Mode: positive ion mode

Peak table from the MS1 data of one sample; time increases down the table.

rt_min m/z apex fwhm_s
11.43 256.911 7.1e0 4
11.44 113.015 2.9e1 9
11.44 101.081 1.2e1 6
11.45 129.030 8.1e0 3
11.46 130.964 3.4e1 8
11.47 243.875 1.2e1 3
11.47 125.970 1.1e1 3
11.47 521.345 2.8e1 4
11.48 347.881 4.1e0 4
11.49 153.989 1.0e1 4
11.49 147.981 9.6e0 4
11.49 114.964 5.1e0 3
11.50 128.948 2.0e1 4
11.52 130.969 5.5e1 3
11.52 111.520 5.2e1 7
11.52 353.280 5.1e1 6
11.52 145.956 2.0e1 4
11.52 185.990 1.3e1 8
11.52 101.007 7.0e0 5
11.53 149.961 1.5e1 6
11.53 179.014 4.1e0 4
11.53 172.003 1.3e1 3
11.53 113.008 1.3e1 5
11.54 188.977 9.0e0 3
11.55 182.977 6.1e1 8
11.55 157.994 1.3e1 4
11.57 101.505 1.0e1 5
11.58 141.963 8.9e1 6
11.58 102.035 8.5e0 4
11.59 101.076 2.2e1 7
11.60 113.965 3.9e1 5
11.61 154.991 3.4e1 4
11.61 115.961 9.4e0 4
11.62 109.018 5.0e0 3
11.63 270.906 6.1e0 5
11.64 144.980 1.4e1 6
11.64 111.978 1.4e1 4
11.64 100.509 4.8e1 15
11.64 128.957 2.4e1 3
11.64 142.964 1.0e1 4
11.64 129.060 3.0e0 6
11.66 112.520 3.0e1 10
11.66 282.916 1.6e1 3
11.66 110.521 9.1e0 4
11.66 113.527 5.1e0 6
11.67 100.012 1.4e1 4
11.67 149.992 8.1e0 7
11.67 137.955 6.1e0 5
11.68 142.994 1.5e1 3
11.69 521.333 2.5e1 5
11.69 158.004 2.1e1 5
11.69 147.965 1.5e1 8
11.69 125.961 1.2e1 3
11.70 520.336 7.5e1 6
11.70 115.969 1.4e1 6
11.70 102.087 5.1e0 4
11.71 139.986 4.8e1 4
11.72 195.995 1.5e1 3
11.73 111.522 5.2e1 9
11.73 146.970 8.1e0 7
11.73 207.006 3.0e0 4
11.74 182.973 6.5e1 5
11.74 130.971 3.8e1 5
11.74 112.519 3.5e1 28
11.74 111.937 6.1e0 4
11.75 109.018 5.1e0 8
11.75 241.890 4.0e1 6
11.76 274.868 1.6e1 5
11.77 108.033 5.1e0 3
11.79 190.979 4.1e0 6
11.80 141.960 8.7e1 4
11.80 151.971 9.2e0 5
11.80 186.000 9.1e0 4
11.81 183.988 1.3e1 6
11.81 1102.713 9.1e0 6
11.83 100.512 4.6e1 13
11.83 195.995 1.7e1 5
11.83 130.009 1.1e1 7
11.84 111.524 5.6e1 6
11.84 110.518 1.3e1 5
11.84 114.015 5.1e0 4
11.85 142.987 1.5e1 4
11.86 165.986 2.7e1 4
11.86 144.984 1.7e1 10
11.87 112.952 9.1e0 5
11.88 143.964 6.1e1 8
11.88 113.013 3.4e1 10
11.89 130.969 4.1e1 5
11.90 243.905 1.1e1 4
11.91 313.239 4.9e1 3
11.91 100.006 1.6e1 3
11.91 158.004 2.8e1 4
11.91 102.519 6.1e0 6
11.93 274.864 1.1e1 3
11.93 102.010 4.8e0 5
11.94 143.959 4.0e1 5
11.94 490.345 8.1e0 4
11.95 115.958 1.7e1 2
11.95 379.313 1.7e1 4
11.95 100.013 1.4e1 3
11.96 186.968 9.0e1 5
11.96 139.023 1.2e1 6
11.96 314.241 1.1e1 4
11.96 185.986 9.1e0 9
11.98 110.018 7.0e1 5
11.98 112.970 9.8e0 7
11.98 124.958 9.2e0 3
12.00 128.955 2.2e1 5
12.00 102.506 8.1e0 5
12.01 446.316 1.5e1 3
12.01 172.981 1.5e1 6
12.01 101.505 9.1e0 9
12.02 154.995 2.8e1 4
12.02 130.006 1.0e1 10
12.04 101.070 2.5e1 6
12.04 410.350 1.4e1 6
12.04 108.968 5.1e0 4
12.07 182.974 8.7e1 9
12.07 111.522 5.9e1 12
12.07 126.954 4.5e0 3
12.08 445.320 4.6e1 4
12.08 274.853 1.5e1 4
12.10 114.014 1.5e1 4
12.10 102.089 1.1e1 4
12.11 110.518 1.1e1 3
12.12 446.319 1.9e1 5
12.12 147.964 1.3e1 6
12.13 125.962 1.3e1 4
12.15 100.009 9.4e0 5
12.17 149.949 1.7e1 4
12.18 113.966 4.5e1 7
12.18 454.309 2.8e1 5
12.18 126.963 1.2e1 3
12.19 371.272 3.3e1 10
12.19 496.337 5.1e1 3
12.19 156.984 2.1e1 5
12.19 144.979 1.7e1 4
12.20 283.211 8.1e0 6
12.21 154.978 6.0e1 6
12.21 143.962 4.6e1 8
12.22 137.971 1.4e1 7
12.25 112.520 3.0e1 2
12.26 111.523 5.6e1 7
12.26 125.973 1.9e1 7
12.26 158.003 1.4e1 4
12.27 223.992 7.5e1 8
12.27 143.969 5.3e1 5
12.27 144.983 1.3e1 4
12.28 101.072 2.3e1 8
12.28 102.030 1.5e1 2
12.30 111.519 5.5e1 8
12.30 142.988 2.0e1 3
12.30 126.979 9.7e0 4
12.30 449.259 6.1e0 5
12.30 182.969 8.5e1 3
12.30 126.970 1.5e1 4
12.31 112.515 2.6e1 7
12.31 101.012 9.1e0 8
12.32 143.964 5.7e1 11
12.32 166.984 1.9e1 7
12.33 149.947 2.0e1 6
12.35 155.965 1.2e1 4
12.35 124.959 1.7e1 9
12.35 101.513 8.8e0 5
12.36 114.015 1.4e1 7
12.37 112.519 3.3e1 7
12.38 111.523 6.4e1 5
12.39 144.997 1.0e1 3
12.40 100.018 2.2e1 6
12.41 130.967 2.8e1 3
12.41 113.515 6.1e0 4
12.41 223.992 7.3e1 6
12.43 100.510 6.3e1 28
12.43 137.965 1.5e1 7
12.43 129.042 1.0e1 3
12.44 176.959 7.1e0 7
12.45 140.992 4.0e1 3
12.45 126.976 1.9e1 5
12.45 108.023 1.1e1 4
12.46 100.505 5.1e1 2
12.46 140.951 2.2e1 6
12.47 111.523 6.1e1 10
12.47 303.894 1.0e1 4
12.47 124.947 7.5e0 4
12.48 256.912 1.0e1 5
12.50 111.520 5.4e1 9
12.50 153.972 1.4e1 4
12.50 274.873 1.3e1 5
12.50 110.521 8.1e0 2
12.50 109.519 7.9e0 5
12.50 252.451 6.1e0 3
12.51 113.515 7.1e0 4
12.51 141.969 8.9e1 4
12.53 115.967 1.5e1 3
12.53 172.972 1.2e1 5
12.53 147.973 1.0e1 4
12.54 125.964 1.6e1 5
12.55 100.510 5.9e1 5
12.55 124.965 1.2e1 3
12.56 101.075 2.8e1 14
12.56 101.507 9.4e0 5
12.56 236.977 6.1e0 4
12.57 223.990 7.4e1 5
12.57 143.966 6.7e1 3
12.57 109.027 7.1e0 5
12.57 186.976 8.7e1 8
12.57 125.957 1.0e1 4
12.58 113.964 3.8e1 6
12.58 149.024 8.1e0 6
12.59 142.982 2.5e1 3
12.59 108.019 1.6e1 2
12.60 165.974 2.6e1 5
12.60 166.982 1.7e1 5
12.60 115.971 1.2e1 4
12.61 156.981 1.5e1 5
12.61 245.880 1.0e1 5
12.62 185.990 1.6e1 7
12.63 113.512 6.1e0 3
12.64 112.521 3.5e1 10
12.64 128.955 1.1e1 4
12.65 130.965 1.2e1 4
12.65 147.938 7.1e0 4
12.65 102.095 4.1e0 4
12.67 154.974 6.3e1 5
12.67 142.985 1.5e1 4
12.68 145.961 2.8e1 6
12.68 139.026 1.4e1 7
12.68 110.516 1.2e1 4
12.68 518.336 4.1e0 5
12.71 139.989 5.2e1 14
12.71 115.966 1.5e1 5
12.72 113.016 4.5e1 9
12.73 100.512 5.3e1 12
12.73 185.993 1.5e1 4
12.73 109.519 9.1e0 3
12.75 110.518 1.1e1 3
12.75 109.018 9.1e0 3
12.76 110.020 8.6e1 29
12.76 429.327 4.5e1 4
12.76 112.518 3.5e1 7
12.76 153.982 2.1e1 5
12.77 111.523 7.2e1 7
12.78 146.972 1.0e1 5
12.79 145.956 2.2e1 5
12.79 313.920 1.2e1 5
12.80 149.984 1.9e1 3
12.82 159.987 6.1e0 5
12.83 473.339 2.4e1 5
12.84 144.985 2.6e1 3
12.84 101.513 8.1e0 5
12.85 110.020 7.9e1 14
12.85 111.524 7.3e1 5
12.86 139.993 6.0e1 9
12.87 474.339 9.1e0 4
12.87 102.041 8.8e0 4
12.88 139.989 4.1e1 5
12.90 169.976 8.1e0 6
12.90 113.015 4.5e1 7
12.90 102.518 8.1e0 4
12.92 115.965 1.4e1 5
12.92 160.975 7.1e0 4
12.92 465.762 6.1e0 4
12.93 257.882 6.5e0 2
12.94 143.962 6.3e1 9
12.94 140.998 4.4e1 5
12.94 179.000 1.6e1 4
12.95 101.067 3.2e1 4
12.95 243.887 2.4e1 7
12.95 108.022 1.1e1 5
12.95 126.966 2.1e1 5
12.96 154.974 8.2e1 15
12.99 137.967 1.6e1 10
12.99 119.020 1.2e1 3
12.99 188.976 1.2e1 6
12.99 111.976 8.9e0 4
13.00 108.036 8.1e0 4
13.01 113.020 3.9e1 6
13.01 140.952 2.7e1 3
13.01 873.525 2.3e1 3
13.01 282.907 1.3e1 5
13.03 143.966 6.6e1 6
13.03 341.263 2.4e1 5
13.04 100.510 6.2e1 48
13.04 139.019 1.3e1 10
13.04 155.967 1.1e1 5
13.05 112.519 4.1e1 6
13.05 183.972 2.3e1 5
13.06 144.982 1.8e1 5
13.06 100.014 1.7e1 11
13.06 172.981 1.3e1 4
13.08 115.967 1.2e1 2
13.08 109.520 6.1e0 6
13.09 465.701 1.3e1 6
13.10 243.892 2.0e1 5
13.12 185.986 1.7e1 6
13.12 286.901 1.4e1 3
13.12 128.951 1.3e1 4
13.13 143.963 6.6e1 4
13.13 183.964 9.9e0 3
13.13 102.037 5.3e0 4
13.14 178.992 1.2e1 4
13.15 111.522 7.3e1 9
13.15 154.975 7.2e1 7
13.15 895.494 2.6e1 5
13.15 126.980 1.8e1 3
13.16 112.519 4.1e1 9
13.16 113.973 2.3e1 4
13.16 147.958 9.1e0 4
13.17 140.954 3.4e1 5
13.18 113.015 4.1e1 13
13.18 101.510 1.3e1 4
13.18 102.512 6.1e0 3
13.20 159.970 1.1e1 6
13.21 195.999 5.2e1 4
13.21 137.980 1.1e1 4
13.23 299.885 6.4e0 4
13.25 341.254 1.1e1 4
13.26 139.992 5.8e1 7
13.26 137.957 1.0e1 4
13.27 111.969 9.1e0 4
13.28 111.522 7.1e1 6
13.28 172.972 1.6e1 4
13.28 243.874 1.9e1 6
13.28 167.000 9.1e0 4
13.28 196.996 7.7e0 4
13.31 141.000 4.6e1 10
13.31 538.526 7.7e0 4
13.31 102.506 6.8e0 4
13.32 114.017 1.3e1 4
13.32 110.512 9.2e0 6
13.34 100.012 2.2e1 5
13.34 110.020 6.9e1 23
13.37 158.965 6.6e1 8
13.37 108.029 1.1e1 5
13.37 159.985 8.2e0 6
13.38 115.964 1.5e1 9
13.38 274.876 1.2e1 4
13.39 124.976 8.1e0 9
13.39 166.942 8.0e0 6
13.41 141.969 8.7e1 4
13.42 139.991 6.3e1 5
13.42 100.018 2.1e1 4
13.43 111.771 5.1e0 4
13.45 113.018 4.7e1 20
13.45 154.973 7.0e1 18
13.45 101.073 3.4e1 5
13.46 532.428 1.4e1 4
13.46 536.541 7.1e0 4
13.47 144.978 1.8e1 4
13.48 181.979 6.4e0 4
13.49 596.629 1.0e1 7
13.50 139.987 6.3e1 5
13.50 241.893 3.6e1 2
13.51 140.956 2.4e1 9
13.52 119.012 9.1e0 4
13.54 274.881 1.5e1 5
13.54 537.552 6.1e0 6
13.55 111.522 8.0e1 15
13.56 139.992 5.8e1 6
13.56 101.007 9.1e0 5
13.56 440.424 9.1e0 4
13.56 604.558 6.1e0 5
13.57 141.966 9.1e1 7
13.57 110.020 6.7e1 42
13.57 114.008 6.5e0 3
13.57 341.885 6.1e0 3
13.58 186.980 8.7e1 9
13.58 100.011 2.4e1 11
13.59 141.961 6.5e1 4
13.60 100.509 6.1e1 8
13.60 113.969 2.6e1 4
13.61 144.980 1.9e1 7
13.61 137.965 1.4e1 4
13.62 112.521 4.6e1 6
13.62 113.015 4.6e1 6
13.62 119.017 9.1e0 5
13.63 243.884 2.5e1 4
13.63 180.993 1.0e1 5
13.64 139.986 5.0e1 4
13.64 166.007 1.8e1 3
13.64 166.986 1.5e1 2
13.64 436.421 7.0e0 3
13.65 143.963 7.9e1 4
13.65 158.963 4.9e1 5
13.65 245.901 1.5e1 5
13.65 115.975 1.4e1 5
13.65 474.388 1.1e1 6
13.67 100.507 6.4e1 4
13.67 142.993 2.4e1 9
13.67 155.966 1.3e1 5
13.68 590.587 9.1e0 4
13.68 126.969 8.1e0 3
13.69 606.607 1.6e1 4
13.70 795.604 1.0e1 4
13.72 100.510 6.4e1 13
13.72 636.697 6.1e0 3
13.72 143.964 7.3e1 25
13.72 313.919 1.6e1 3
13.72 623.603 8.4e0 4
13.73 113.019 5.0e1 6
